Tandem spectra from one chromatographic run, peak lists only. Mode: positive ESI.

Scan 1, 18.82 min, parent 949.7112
499.339 5
616.424 5
667.455 6
780.591 6
819.579 7
819.610 6
820.618 10
821.586 12
861.629 8
862.630 7
881.692 18
882.691 8
931.706 10
949.714 100

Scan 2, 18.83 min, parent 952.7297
597.409 3
640.499 3
768.583 3
798.594 4
800.607 3
821.582 6
822.624 15
823.626 8
824.619 6
840.642 5
864.639 18
934.718 13
935.729 3
952.731 100

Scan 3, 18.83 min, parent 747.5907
81.069 2
95.084 1
107.048 2
207.098 2
317.204 1
319.226 1
335.220 2
337.232 2
351.214 25
352.220 3
353.231 1
747.591 100

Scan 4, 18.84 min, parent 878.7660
401.939 1
451.376 3
452.380 4
576.427 1
583.423 1
585.450 1
587.465 1
591.258 1
601.213 1
631.471 1
713.582 1
860.662 1
872.725 1
878.766 100

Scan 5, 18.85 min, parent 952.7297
639.496 3
699.516 4
800.607 3
821.584 3
822.596 4
822.627 8
823.597 3
823.635 9
824.609 10
840.638 3
864.639 18
865.641 7
934.721 24
952.729 100

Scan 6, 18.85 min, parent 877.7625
262.144 1
447.241 1
450.361 1
451.375 5
518.389 1
633.483 1
639.451 2
771.587 1
789.553 1
827.676 2
860.643 1
877.762 100

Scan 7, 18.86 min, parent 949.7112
597.371 5
707.486 5
750.538 4
778.565 8
807.575 5
819.572 11
819.607 5
820.621 8
821.589 35
822.596 8
881.687 10
931.702 9
932.714 6
949.713 100

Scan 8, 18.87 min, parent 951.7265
585.408 4
669.468 4
780.588 3
781.594 4
821.613 7
822.633 15
823.604 22
824.606 3
839.636 8
863.636 19
864.639 6
933.712 13
934.719 5
951.726 100

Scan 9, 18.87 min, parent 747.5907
165.090 1
197.077 1
319.225 4
350.193 1
351.170 1
351.214 16
352.214 1
353.227 2
413.371 2
428.279 1
452.358 2
659.526 1
701.531 1
747.590 100

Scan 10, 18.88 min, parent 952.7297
526.391 3
600.429 3
640.497 3
780.577 3
822.629 13
823.638 13
824.612 14
840.637 6
864.641 21
865.650 3
906.690 3
934.721 19
935.723 4
952.729 100

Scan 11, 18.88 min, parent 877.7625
174.066 1
333.949 1
401.930 2
405.332 1
420.240 1
435.386 1
451.376 7
452.374 2
532.611 1
533.342 2
598.380 1
709.507 1
789.565 1
877.761 100

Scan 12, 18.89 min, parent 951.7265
543.365 3
669.467 4
671.485 4
821.589 5
821.626 8
822.631 14
823.608 18
824.613 4
839.636 11
863.639 15
864.636 4
933.715 13
934.713 4
951.727 100

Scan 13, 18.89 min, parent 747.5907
319.225 5
335.217 1
351.214 19
352.219 1
353.228 2
435.323 1
467.311 1
563.443 1
701.537 1
747.591 100

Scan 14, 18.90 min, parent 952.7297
526.360 2
574.382 2
672.487 2
699.507 2
712.523 2
783.610 2
822.631 10
823.633 9
824.609 10
825.618 2
840.642 7
864.637 16
934.722 13
952.731 100

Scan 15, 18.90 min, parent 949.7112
317.209 5
765.560 5
819.578 9
820.612 5
821.593 36
822.597 11
832.678 5
861.625 12
862.630 5
881.689 10
903.665 4
921.723 4
931.704 12
949.711 100

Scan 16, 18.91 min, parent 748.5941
135.078 2
171.117 1
191.060 2
225.161 2
319.222 5
320.222 1
333.202 1
337.238 1
351.214 8
352.217 15
353.216 1
450.313 1
618.491 1
748.594 100

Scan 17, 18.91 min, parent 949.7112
305.172 4
499.339 3
545.342 4
637.486 5
667.454 4
780.581 4
819.572 10
821.588 52
822.597 5
833.626 4
861.619 14
881.683 11
931.697 18
949.711 100

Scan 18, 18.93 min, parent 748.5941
85.100 2
174.135 1
253.069 1
318.212 1
320.227 2
351.214 14
352.218 8
353.192 1
353.231 1
439.380 1
451.349 2
688.556 1
730.996 1
748.594 100

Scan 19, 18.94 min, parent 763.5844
81.068 10
83.085 10
174.135 11
177.085 11
191.066 8
247.130 18
307.148 8
367.207 14
451.354 59
467.349 11
523.368 8
659.531 11
675.493 27
763.588 100

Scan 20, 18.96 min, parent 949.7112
543.366 7
581.371 6
667.487 6
809.586 7
819.581 9
820.579 8
820.614 7
821.588 43
822.594 12
861.622 32
862.639 12
881.682 5
931.702 20
949.716 100

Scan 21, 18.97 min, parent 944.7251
181.045 8
461.361 10
684.491 8
688.485 10
702.498 14
743.619 10
772.579 12
806.040 8
814.586 17
842.617 9
856.635 100
857.635 10
926.715 25
944.724 89

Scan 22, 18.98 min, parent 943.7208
687.480 10
701.498 8
729.529 6
742.606 12
771.573 12
813.588 15
815.599 9
837.628 6
841.619 16
855.631 63
856.641 11
925.709 15
926.716 8
943.720 100

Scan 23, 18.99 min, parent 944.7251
335.218 13
450.288 8
632.491 6
660.492 6
687.480 9
702.502 9
784.574 6
789.582 10
796.575 7
815.601 11
844.633 7
856.635 100
926.713 15
944.724 83

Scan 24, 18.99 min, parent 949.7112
557.382 5
653.480 5
669.468 6
805.599 6
819.577 9
819.613 5
820.619 11
821.592 25
822.592 7
837.627 7
861.622 17
862.654 8
931.699 29
949.712 100

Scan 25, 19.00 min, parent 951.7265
711.514 2
779.582 3
782.605 2
821.592 10
821.621 6
822.594 6
822.625 8
823.607 31
824.611 8
839.637 4
863.637 12
933.717 12
934.722 2
951.726 100

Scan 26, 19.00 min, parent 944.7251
461.362 14
491.294 11
684.487 11
688.482 11
742.597 11
754.563 10
814.584 16
816.599 11
817.617 14
856.634 89
857.637 12
926.714 30
927.717 10
944.722 100

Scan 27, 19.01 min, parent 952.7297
588.395 4
636.472 4
656.490 4
698.474 5
798.592 5
821.623 4
822.591 10
823.603 10
823.629 8
824.612 27
864.641 23
934.722 12
934.767 3
952.729 100

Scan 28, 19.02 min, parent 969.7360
319.222 7
487.377 6
685.465 15
709.498 9
727.512 8
755.543 8
766.609 8
797.593 13
839.601 31
881.648 52
882.654 10
951.729 18
952.733 8
969.736 100

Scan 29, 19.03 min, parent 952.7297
544.404 3
668.450 3
798.594 4
821.622 5
822.590 9
822.622 6
823.607 6
824.608 23
825.605 3
834.630 3
864.640 23
865.645 3
934.722 18
952.730 100

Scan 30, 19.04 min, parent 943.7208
377.265 14
461.361 20
533.382 11
549.373 14
589.407 10
701.496 19
771.573 11
813.590 12
843.633 10
855.632 54
856.635 14
907.701 9
925.709 16
943.720 100

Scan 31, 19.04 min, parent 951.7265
669.469 3
782.601 3
811.608 6
821.593 6
821.624 4
822.631 8
823.607 33
824.611 3
839.641 3
863.636 12
864.641 5
865.654 3
933.716 13
951.726 100

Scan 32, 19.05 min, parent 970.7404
338.274 7
487.375 8
562.344 10
684.456 6
715.505 6
756.545 7
769.631 11
798.598 6
840.605 16
843.629 8
882.650 62
883.653 7
952.729 17
970.739 100

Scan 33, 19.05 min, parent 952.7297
638.484 2
669.467 2
712.523 4
740.519 3
822.631 2
823.602 4
823.638 4
824.607 14
863.624 2
864.640 11
865.683 2
866.654 2
934.716 8
952.730 100

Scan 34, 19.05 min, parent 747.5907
69.070 3
197.077 2
207.098 4
209.105 1
235.129 2
319.228 1
335.220 2
351.213 23
353.213 2
604.485 2
605.475 1
619.468 2
730.567 1
747.590 100

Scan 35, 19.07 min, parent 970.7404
488.380 8
545.383 7
616.428 8
616.461 8
686.470 7
715.510 7
716.510 8
816.605 7
840.610 12
843.633 11
864.639 12
882.652 43
952.729 28
970.739 100

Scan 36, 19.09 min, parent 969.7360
487.374 6
531.363 6
561.342 6
602.414 11
671.483 6
727.511 12
768.621 9
797.590 11
798.598 6
839.604 13
881.648 61
882.649 11
951.725 18
969.736 100

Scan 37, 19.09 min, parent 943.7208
253.068 11
461.362 10
533.379 10
589.409 13
660.496 9
661.464 9
713.495 11
795.611 9
813.588 29
815.603 13
843.632 9
855.634 23
925.715 23
943.723 100

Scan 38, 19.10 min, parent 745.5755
83.010 5
203.141 4
207.099 16
262.154 5
263.161 7
349.198 34
351.212 9
603.476 23
604.479 13
616.485 5
657.520 5
658.524 6
683.572 6
745.577 100

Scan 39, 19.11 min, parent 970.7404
335.216 7
462.295 8
487.379 10
488.379 8
516.336 8
616.426 7
798.590 12
841.615 11
842.615 6
843.630 7
882.655 50
883.660 10
952.730 15
970.741 100

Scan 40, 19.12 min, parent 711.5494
90.976 1
343.219 1
433.304 1
483.348 1
643.526 12
644.530 3
711.554 100

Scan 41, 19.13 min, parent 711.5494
329.172 1
483.344 1
643.528 14
644.533 2
711.554 100

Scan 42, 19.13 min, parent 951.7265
335.221 1
353.230 2
655.488 2
671.485 3
821.585 1
822.634 7
823.607 14
824.605 3
839.631 1
863.628 1
865.651 2
905.683 2
933.705 2
951.726 100

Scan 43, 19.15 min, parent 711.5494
90.976 1
327.227 1
483.345 2
643.527 18
644.531 1
711.554 100

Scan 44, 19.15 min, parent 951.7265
353.230 2
639.497 2
641.517 1
671.485 3
711.516 2
821.588 2
821.622 5
822.637 5
823.607 15
824.610 3
905.680 2
933.716 3
934.719 2
951.727 100

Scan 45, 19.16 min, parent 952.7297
333.203 2
353.228 2
821.594 2
822.602 2
823.607 3
823.636 3
824.611 10
825.610 3
825.639 3
840.632 2
864.641 3
906.681 3
934.722 2
952.729 100

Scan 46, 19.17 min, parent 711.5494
90.977 2
483.345 1
643.528 21
644.530 4
711.554 100

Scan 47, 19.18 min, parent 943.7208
661.466 37
701.495 10
713.494 12
725.497 24
741.492 13
742.608 18
795.575 37
813.586 96
814.587 22
841.619 10
855.632 71
856.634 22
925.707 17
943.719 100

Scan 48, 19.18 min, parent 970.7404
444.279 7
534.345 9
709.464 11
710.461 9
726.472 8
822.593 9
822.632 9
839.600 15
840.605 59
841.615 11
882.650 30
952.732 13
953.739 10
970.742 100

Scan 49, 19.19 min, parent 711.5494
90.977 6
343.222 1
643.527 31
644.532 5
711.554 100

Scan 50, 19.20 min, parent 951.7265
641.440 2
669.468 2
673.510 2
821.601 4
822.631 5
823.605 15
824.604 4
825.622 2
839.638 2
863.634 3
864.680 3
905.685 4
933.721 3
951.725 100

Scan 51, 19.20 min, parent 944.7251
661.463 15
662.467 53
701.497 21
702.498 27
714.496 18
726.499 25
796.577 32
813.587 14
814.591 97
842.622 11
856.638 100
857.639 20
926.714 29
944.727 86

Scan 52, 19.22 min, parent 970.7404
687.483 16
688.484 30
700.483 10
728.516 18
752.512 14
822.592 20
839.604 20
840.604 77
841.611 22
842.621 17
881.654 11
882.649 82
952.732 27
970.740 100

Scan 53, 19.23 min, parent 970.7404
687.479 13
688.481 18
728.513 19
752.519 13
768.514 16
822.596 36
839.604 19
840.607 83
841.609 12
842.623 13
864.641 12
882.654 80
952.730 14
970.742 100

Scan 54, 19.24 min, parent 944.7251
662.472 14
684.488 16
701.496 45
702.500 84
703.500 16
714.501 14
725.494 12
796.581 20
814.590 54
815.600 17
816.606 35
856.635 58
926.712 29
944.725 100

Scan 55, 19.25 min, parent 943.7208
661.462 18
701.496 100
702.501 10
725.499 9
742.610 7
795.577 11
797.589 8
813.586 43
814.588 7
815.600 44
816.605 6
843.630 7
855.631 21
943.721 70

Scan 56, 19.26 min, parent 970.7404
688.482 21
700.484 14
727.514 27
728.515 29
752.511 16
769.629 14
822.592 35
839.597 17
840.604 91
841.608 19
842.623 20
882.653 100
952.729 26
970.741 93

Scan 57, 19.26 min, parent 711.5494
90.976 4
219.125 2
343.224 23
643.527 49
644.527 3
711.554 100

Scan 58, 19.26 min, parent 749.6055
85.999 2
129.987 7
162.133 2
165.126 2
322.338 2
352.221 3
353.228 18
353.269 3
354.235 3
410.271 2
493.325 4
541.416 2
643.528 3
749.605 100

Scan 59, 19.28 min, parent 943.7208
661.463 16
683.487 16
684.491 10
701.495 100
702.499 11
713.499 7
795.572 9
797.588 15
813.587 28
815.601 52
816.606 7
855.630 17
925.704 9
943.722 67

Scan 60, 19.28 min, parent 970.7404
688.482 13
700.483 16
727.507 19
728.515 43
752.517 16
822.589 23
839.597 16
840.604 87
841.607 13
842.619 12
863.640 10
882.652 86
952.726 17
970.739 100

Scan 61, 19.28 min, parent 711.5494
343.224 34
483.345 14
643.527 86
644.528 4
693.546 5
711.555 100

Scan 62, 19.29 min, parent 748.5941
110.105 3
138.029 4
190.091 4
211.054 3
301.216 5
303.194 3
336.219 4
351.214 14
352.220 6
353.228 9
436.291 3
495.299 4
715.402 4
748.593 100

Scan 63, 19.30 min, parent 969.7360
669.472 10
687.482 42
727.512 86
821.592 24
839.600 57
840.605 14
841.619 31
842.627 10
863.640 10
881.647 64
882.649 20
951.728 18
952.728 10
969.737 100

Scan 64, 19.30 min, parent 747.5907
135.115 2
351.214 39
352.216 3
467.350 2
747.590 100

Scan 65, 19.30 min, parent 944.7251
240.060 11
462.361 10
502.352 10
684.490 29
701.491 20
702.500 58
788.604 11
798.594 14
814.592 28
815.596 17
816.603 99
817.608 11
856.636 25
944.725 100

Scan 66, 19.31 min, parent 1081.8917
317.203 8
333.204 100
334.204 7
341.206 7
344.221 6
401.936 10
566.909 5
575.431 8
605.887 7
623.468 7
739.604 5
755.594 7
951.647 12
973.767 5

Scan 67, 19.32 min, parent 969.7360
669.475 11
687.479 18
709.499 14
727.512 100
728.514 19
821.589 12
823.607 13
839.601 36
841.615 49
863.639 16
881.650 48
882.655 11
951.725 18
969.738 88

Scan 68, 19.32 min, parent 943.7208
643.456 13
645.467 7
661.466 23
673.465 19
683.486 12
684.490 8
701.497 67
702.505 8
797.591 10
813.583 35
815.602 100
855.628 18
925.707 9
943.719 98

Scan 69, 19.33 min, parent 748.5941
109.101 1
161.131 3
259.242 1
336.223 1
351.214 17
352.216 14
353.231 14
380.232 2
466.300 2
605.348 1
605.480 2
619.500 2
730.602 3
748.593 100

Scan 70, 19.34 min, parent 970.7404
584.324 8
669.469 10
688.487 12
727.512 16
728.516 52
752.519 10
822.592 15
840.608 27
841.616 16
842.618 56
843.618 11
882.652 24
952.729 19
970.740 100

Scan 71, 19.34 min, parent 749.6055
85.996 2
129.987 2
351.215 1
352.216 5
353.230 33
354.234 3
409.265 2
591.435 1
749.605 100

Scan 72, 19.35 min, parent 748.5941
67.053 1
200.078 2
207.137 2
211.059 2
333.200 2
351.214 28
352.217 11
353.228 1
407.262 1
748.594 100

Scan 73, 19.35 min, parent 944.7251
217.117 14
374.305 13
482.369 14
629.438 15
632.493 19
644.457 16
689.497 11
701.503 16
702.504 26
788.609 12
796.573 16
815.617 13
816.604 22
944.722 100

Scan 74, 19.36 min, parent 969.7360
671.482 8
687.481 19
699.480 8
709.498 9
727.513 74
728.513 17
821.586 11
823.607 13
839.602 29
839.636 15
841.617 86
842.619 21
881.648 31
969.736 100

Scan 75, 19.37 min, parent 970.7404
445.253 11
587.391 7
670.472 9
687.482 9
710.495 8
727.510 18
728.516 77
729.513 7
824.612 11
840.603 20
841.620 7
842.620 73
882.652 33
970.740 100

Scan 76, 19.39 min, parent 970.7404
487.338 6
545.372 7
646.400 7
669.467 8
688.489 9
710.504 6
727.514 14
728.518 50
768.509 7
840.601 12
841.610 9
842.622 26
882.649 15
970.740 100

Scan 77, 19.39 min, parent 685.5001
90.976 9
289.138 11
313.272 5
617.512 100
618.516 13

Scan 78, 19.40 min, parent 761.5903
69.071 4
71.086 1
211.095 7
222.111 4
227.124 1
365.189 2
491.432 1
504.380 1
505.348 11
551.503 3
573.489 3
587.448 2
603.479 2
761.592 100

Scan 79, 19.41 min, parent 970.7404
262.154 8
419.237 7
528.406 8
599.401 8
688.481 7
727.518 9
728.516 46
730.526 8
824.607 7
840.606 12
842.621 34
882.653 19
952.726 8
970.740 100

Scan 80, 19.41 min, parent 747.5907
135.117 2
319.185 3
319.223 2
349.197 2
351.215 29
352.216 2
353.230 7
407.252 2
449.357 2
467.348 2
477.333 2
617.453 2
729.571 3
747.590 100

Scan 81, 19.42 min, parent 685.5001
90.977 7
289.142 49
314.277 5
617.511 100

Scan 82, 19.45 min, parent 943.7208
603.377 7
642.447 8
671.449 9
673.464 7
685.465 22
701.492 13
787.605 18
788.609 9
797.590 18
813.583 38
815.602 95
816.601 15
843.627 8
943.722 100

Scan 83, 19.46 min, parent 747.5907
55.053 2
317.209 2
319.226 4
350.209 1
351.213 32
352.249 3
353.228 8
397.382 2
461.260 2
533.414 3
631.496 2
645.510 1
729.590 5
747.589 100

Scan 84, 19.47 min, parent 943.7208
501.355 8
659.447 7
673.461 8
685.465 43
701.458 6
787.599 8
797.595 11
813.585 30
814.590 7
815.600 100
816.603 20
843.634 7
925.708 6
943.721 77

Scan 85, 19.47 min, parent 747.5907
317.210 4
351.214 58
433.340 3
492.358 5
591.476 3
747.589 100

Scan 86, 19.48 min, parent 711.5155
339.292 4
343.224 74
344.227 6
643.527 100
644.531 22

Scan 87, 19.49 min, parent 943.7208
557.349 5
673.461 7
684.454 5
685.466 56
686.472 10
701.460 11
787.601 12
795.573 8
797.588 22
813.584 30
815.601 100
816.610 18
925.711 7
943.721 87

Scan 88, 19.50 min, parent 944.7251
429.223 9
501.354 15
576.315 10
662.469 9
685.463 10
686.471 56
702.463 13
788.608 17
798.594 19
814.586 30
815.599 26
816.605 87
844.636 19
944.725 100

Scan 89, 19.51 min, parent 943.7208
599.383 7
615.422 7
629.436 7
685.466 75
686.477 8
701.465 11
787.605 20
795.577 7
797.591 12
813.586 27
815.603 100
816.603 26
843.628 17
943.722 90

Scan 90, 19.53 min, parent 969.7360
555.396 5
709.490 6
711.481 17
727.474 6
727.513 5
741.489 5
821.591 5
823.609 9
839.602 15
840.602 16
841.618 100
842.621 20
869.644 8
969.737 86

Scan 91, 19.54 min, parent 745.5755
247.129 12
264.163 7
317.171 7
317.208 7
321.242 7
331.190 11
333.202 11
349.198 56
393.349 8
643.499 10
657.492 8
658.531 14
727.561 12
745.573 100

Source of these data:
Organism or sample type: Austrobuxus carunculatus
Preparation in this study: Fruit extracted with ethyl acetate; Agilent 6540 Q-TOF LC-MS/MS, DDA, positive ionisation.
Method: Agilent 6540 Q-TOF, DDA, positive mode
Extract: ethyl acetate
Material: fruit
Project: Austrobuxus carunculatus submission
